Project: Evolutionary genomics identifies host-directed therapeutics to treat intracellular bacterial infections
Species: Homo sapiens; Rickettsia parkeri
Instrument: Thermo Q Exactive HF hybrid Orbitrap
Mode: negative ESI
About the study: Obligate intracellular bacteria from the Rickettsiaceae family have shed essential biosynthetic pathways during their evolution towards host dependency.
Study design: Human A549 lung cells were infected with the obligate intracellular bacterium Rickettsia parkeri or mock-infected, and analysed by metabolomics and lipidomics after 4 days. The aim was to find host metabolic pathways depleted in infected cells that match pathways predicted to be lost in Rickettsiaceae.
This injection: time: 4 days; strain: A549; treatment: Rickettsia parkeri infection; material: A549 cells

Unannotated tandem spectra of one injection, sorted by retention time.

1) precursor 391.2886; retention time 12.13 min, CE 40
59.0125(1.000)

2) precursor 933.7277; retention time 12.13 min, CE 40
741.6076(1.000), 873.7009(0.432),
301.7972(0.117), 796.6490(0.104),
924.0334(0.092), 216.8078(0.087),
226.8405(0.084), 724.0488(0.081),
438.5289(0.079), 260.1310(0.078),
194.0909(0.074), 120.8861(0.072)

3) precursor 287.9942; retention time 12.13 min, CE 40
59.0126(1.000), 227.9724(0.076),
203.9723(0.076)

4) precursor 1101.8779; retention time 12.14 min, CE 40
1055.8741(1.000), 301.8029(0.324),
1041.8549(0.086), 829.0466(0.069),
498.8588(0.067), 503.1586(0.060),
291.0783(0.060)

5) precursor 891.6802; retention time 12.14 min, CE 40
699.5581(1.000), 831.6532(0.530),
741.6082(0.441), 301.8026(0.203),
97.9271(0.109)

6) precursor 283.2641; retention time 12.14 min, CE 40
283.2640(1.000)

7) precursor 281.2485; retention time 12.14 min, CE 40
281.2484(1.000), 61.9870(0.005)

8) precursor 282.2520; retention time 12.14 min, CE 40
282.2517(1.000), 99.9673(0.015),
86.9476(0.015), 59.0537(0.012)

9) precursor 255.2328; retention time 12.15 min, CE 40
255.2327(1.000), 255.2966(0.006)

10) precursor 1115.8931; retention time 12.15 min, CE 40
1055.8722(1.000), 1025.8250(0.073),
801.5801(0.042)

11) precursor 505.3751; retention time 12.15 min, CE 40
59.0125(1.000), 445.3542(0.074)

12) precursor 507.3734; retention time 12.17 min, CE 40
59.0126(1.000), 381.8958(0.098),
268.9450(0.087), 344.2653(0.086),
432.0482(0.085), 409.0012(0.079),
62.0407(0.073), 316.1553(0.069)

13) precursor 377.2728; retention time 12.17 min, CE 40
79.9563(1.000), 301.7957(0.894),
365.9924(0.595)

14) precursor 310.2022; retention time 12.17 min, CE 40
98.0234(1.000), 266.2131(0.190),
96.9590(0.171), 248.2027(0.116),
301.7802(0.084), 53.0189(0.045),
223.2102(0.045), 51.0342(0.044)

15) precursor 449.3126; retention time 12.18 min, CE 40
301.7926(1.000), 94.8699(0.555),
408.4734(0.551), 308.7975(0.473),
159.9673(0.453)

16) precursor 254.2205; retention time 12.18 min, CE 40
254.2202(1.000), 186.1120(0.054),
156.8266(0.040), 77.9976(0.039)

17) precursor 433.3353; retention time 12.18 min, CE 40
59.0125(1.000), 301.7910(0.042)

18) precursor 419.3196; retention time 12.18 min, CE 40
59.0126(1.000), 301.8050(0.238),
125.0008(0.139), 118.9369(0.123)

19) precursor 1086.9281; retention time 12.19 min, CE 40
135.4976(1.000), 102.8541(0.987),
353.4586(0.928), 320.2735(0.870)

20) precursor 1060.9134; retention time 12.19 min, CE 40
1014.8237(1.000), 301.8037(0.283),
998.7945(0.176), 531.2454(0.149),
385.2130(0.147), 345.2578(0.143),
324.7445(0.140)

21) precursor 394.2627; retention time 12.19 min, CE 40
61.9870(1.000), 59.0127(0.535),
312.1722(0.382), 309.1737(0.370),
301.7956(0.208)

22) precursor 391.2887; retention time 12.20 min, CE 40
59.0125(1.000)

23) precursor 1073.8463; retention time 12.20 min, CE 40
1013.8245(1.000), 997.7925(0.193),
759.5276(0.101), 941.7862(0.059)

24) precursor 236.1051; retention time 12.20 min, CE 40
236.1053(1.000), 177.0912(0.437),
192.1141(0.270), 61.9871(0.127),
79.9562(0.117), 165.0902(0.073),
148.0519(0.073), 59.0127(0.069),
217.0869(0.058), 218.0916(0.056)

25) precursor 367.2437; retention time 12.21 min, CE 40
301.7974(1.000), 96.9589(0.721),
285.8056(0.537), 171.1186(0.513),
61.9874(0.494), 185.1230(0.466),
300.1157(0.458), 238.2123(0.431),
130.8627(0.407)

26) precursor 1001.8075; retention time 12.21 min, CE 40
941.7865(1.000), 687.4927(0.075),
301.7867(0.052), 280.1985(0.046)

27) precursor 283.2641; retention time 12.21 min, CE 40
283.2640(1.000), 283.2260(0.006)

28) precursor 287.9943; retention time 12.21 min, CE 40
59.0125(1.000), 227.9733(0.079),
203.9726(0.073), 158.9382(0.048)

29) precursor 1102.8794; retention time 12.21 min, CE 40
1056.8790(1.000), 301.8021(0.346),
1042.8600(0.118), 430.7146(0.078),
293.9148(0.065), 433.0621(0.059),
803.2168(0.057), 197.2346(0.054),
152.0260(0.048)

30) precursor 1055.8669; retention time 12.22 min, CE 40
1055.8716(1.000), 1025.8206(0.078),
301.7945(0.039), 801.5760(0.031),
1028.7189(0.027), 144.1217(0.026),
941.7985(0.024), 228.7514(0.024),
855.9219(0.022), 286.7346(0.021)

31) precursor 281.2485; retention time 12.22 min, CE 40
281.2484(1.000), 116.9052(0.006)

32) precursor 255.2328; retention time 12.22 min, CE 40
255.2327(1.000), 63.8066(0.011),
52.0548(0.005)

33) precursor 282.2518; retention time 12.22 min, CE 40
282.2518(1.000), 108.1009(0.018),
96.9587(0.016)

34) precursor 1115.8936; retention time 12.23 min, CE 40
1055.8722(1.000), 1025.8254(0.070)

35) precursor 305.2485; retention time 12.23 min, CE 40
305.2488(1.000), 79.9560(0.321),
301.8041(0.098), 301.7708(0.084),
59.0126(0.082), 122.9376(0.060)

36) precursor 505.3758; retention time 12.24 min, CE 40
59.0125(1.000), 445.3532(0.079)

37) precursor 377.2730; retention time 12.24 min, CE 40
301.8060(1.000), 61.9871(0.796),
220.2051(0.767), 106.0968(0.747)

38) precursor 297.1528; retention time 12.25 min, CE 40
297.1525(1.000), 183.0109(0.406),
184.0195(0.043)

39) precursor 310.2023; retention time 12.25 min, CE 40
98.0236(1.000), 96.9591(0.207),
266.2126(0.207), 248.2020(0.152),
301.8040(0.076), 153.9635(0.051),
125.9136(0.048)

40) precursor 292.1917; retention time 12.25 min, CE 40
193.1587(1.000), 136.0885(0.592),
248.2021(0.577), 292.1932(0.451),
61.9871(0.439), 98.0235(0.238),
207.0125(0.127), 235.1208(0.125),
79.9562(0.106), 59.0126(0.103),
283.0710(0.102), 114.0499(0.090),
114.0590(0.086), 177.8127(0.085),
141.1772(0.082)

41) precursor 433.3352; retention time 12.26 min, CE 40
59.0125(1.000), 301.7832(0.055)

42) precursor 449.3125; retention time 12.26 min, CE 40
301.7923(1.000), 325.3782(0.383),
132.0010(0.353)

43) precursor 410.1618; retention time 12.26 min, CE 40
325.1841(1.000), 183.0116(0.265),
61.9872(0.154), 410.1633(0.124),
301.7975(0.068), 252.1058(0.051),
70.9180(0.050), 290.7364(0.050),
162.8360(0.049), 70.9675(0.042)

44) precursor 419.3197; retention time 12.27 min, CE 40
59.0126(1.000), 301.7830(0.356),
184.0448(0.224), 67.0116(0.193),
81.9168(0.192)

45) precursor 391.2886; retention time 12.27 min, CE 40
59.0125(1.000)

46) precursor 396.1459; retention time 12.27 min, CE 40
311.1685(1.000), 183.0114(0.230),
301.8097(0.167), 61.9872(0.151),
396.1459(0.125), 301.7679(0.091)

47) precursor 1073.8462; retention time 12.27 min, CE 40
1013.8247(1.000), 997.7948(0.245),
301.7857(0.089), 941.7773(0.080),
594.1827(0.058), 428.7295(0.054),
136.1379(0.046)

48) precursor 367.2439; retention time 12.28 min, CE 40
96.9588(1.000), 301.8038(0.738),
209.7950(0.531), 85.0664(0.463),
59.0126(0.446), 283.9829(0.437),
181.9844(0.431), 303.2926(0.408),
57.9467(0.386)

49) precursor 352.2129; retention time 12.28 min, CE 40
221.1546(1.000), 59.0126(0.966),
266.2120(0.925), 193.1597(0.884),
235.1221(0.775), 136.0880(0.570),
98.0237(0.566), 301.7834(0.520)

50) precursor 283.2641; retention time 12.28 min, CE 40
283.2641(1.000), 283.2261(0.006)

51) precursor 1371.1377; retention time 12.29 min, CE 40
1239.0405(1.000), 984.7458(0.701),
983.7405(0.293), 1238.0327(0.117),
1353.1334(0.096), 131.0889(0.073)
